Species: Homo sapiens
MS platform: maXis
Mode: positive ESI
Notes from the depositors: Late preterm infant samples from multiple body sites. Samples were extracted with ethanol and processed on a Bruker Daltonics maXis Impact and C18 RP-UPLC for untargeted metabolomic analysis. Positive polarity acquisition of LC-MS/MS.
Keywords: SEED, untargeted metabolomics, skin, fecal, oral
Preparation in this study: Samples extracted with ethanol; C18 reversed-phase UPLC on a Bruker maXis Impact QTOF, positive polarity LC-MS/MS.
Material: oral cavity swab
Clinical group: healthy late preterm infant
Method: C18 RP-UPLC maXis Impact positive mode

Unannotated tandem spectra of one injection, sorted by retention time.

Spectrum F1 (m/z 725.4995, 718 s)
115.075|0.056,157.102|0.073,379.235|0.057
389.253|0.084,409.272|0.056,437.277|0.083
438.288|0.093,438.798|0.070,445.276|0.093
447.295|0.056,467.315|0.078,487.326|0.064
496.327|0.083,496.847|0.059,525.353|0.058
563.385|0.068,564.376|0.084,621.425|0.065
679.459|0.067,706.500|0.060,706.827|0.083
725.500|1.000

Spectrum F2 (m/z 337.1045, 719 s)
335.179|0.105,337.104|1.000

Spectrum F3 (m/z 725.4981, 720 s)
115.073|0.063,175.131|0.056,233.174|0.054
351.219|0.039,380.241|0.042,380.750|0.039
409.267|0.066,409.772|0.063,438.289|0.065
447.297|0.043,467.312|0.054,467.820|0.054
496.328|0.078,505.342|0.075,524.352|0.042
554.373|0.052,619.402|0.037,621.411|0.058
706.149|0.036,706.479|0.043,723.991|0.040
725.498|1.000

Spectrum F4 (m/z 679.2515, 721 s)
337.104|0.597,338.105|0.116,365.136|1.000
366.140|0.275

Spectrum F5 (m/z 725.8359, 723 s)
117.093|0.032,175.132|0.029,313.201|0.028
380.244|0.023,389.257|0.028,409.270|0.043
438.284|0.046,438.788|0.033,447.295|0.057
467.314|0.048,467.810|0.028,496.333|0.037
496.830|0.023,505.333|0.047,525.352|0.064
525.851|0.036,554.367|0.028,563.373|0.027
583.900|0.025,621.422|0.024,679.462|0.039
725.834|1.000

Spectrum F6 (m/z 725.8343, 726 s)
117.090|0.018,175.132|0.029,233.175|0.016
351.223|0.019,380.244|0.030,380.747|0.028
389.251|0.022,409.267|0.054,438.288|0.023
438.792|0.023,447.288|0.033,467.307|0.039
496.326|0.037,496.833|0.029,505.333|0.019
525.350|0.027,525.854|0.017,554.372|0.020
563.383|0.037,621.416|0.040,679.456|0.040
725.834|1.000

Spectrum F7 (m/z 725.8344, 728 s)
157.103|0.013,175.132|0.018,331.212|0.014
380.245|0.029,389.252|0.016,400.263|0.013
409.263|0.023,438.289|0.047,438.797|0.021
447.293|0.029,467.309|0.034,467.809|0.021
496.329|0.016,496.833|0.016,505.326|0.019
525.350|0.024,554.374|0.014,554.874|0.020
563.377|0.016,621.418|0.026,679.458|0.034
725.835|1.000

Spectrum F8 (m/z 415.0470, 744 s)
105.034|0.351,149.059|1.000,150.061|0.074
150.984|0.140,168.994|0.049,176.999|0.043
195.011|0.111,212.985|0.098,213.985|0.039
220.989|0.058,230.993|0.048,238.999|0.200
257.014|0.032,265.012|0.044,283.025|0.280
284.030|0.062

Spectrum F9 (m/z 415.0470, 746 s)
105.034|0.351,149.059|1.000,150.063|0.069
150.983|0.108,168.994|0.044,176.997|0.034
194.971|0.036,195.009|0.069,212.984|0.130
220.991|0.034,230.994|0.054,239.000|0.162
283.025|0.251,284.032|0.031

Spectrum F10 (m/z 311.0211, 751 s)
84.960|0.069,105.033|0.700,148.988|0.038
149.059|1.000,150.985|0.361,151.986|0.034
168.994|0.173,174.901|0.092,176.998|0.051
179.006|0.030,192.908|0.071,194.974|0.031
195.012|0.041,210.922|0.063,212.985|0.259
215.021|0.044,218.870|0.039,230.996|0.066
238.999|0.119,266.902|0.037,283.023|0.097
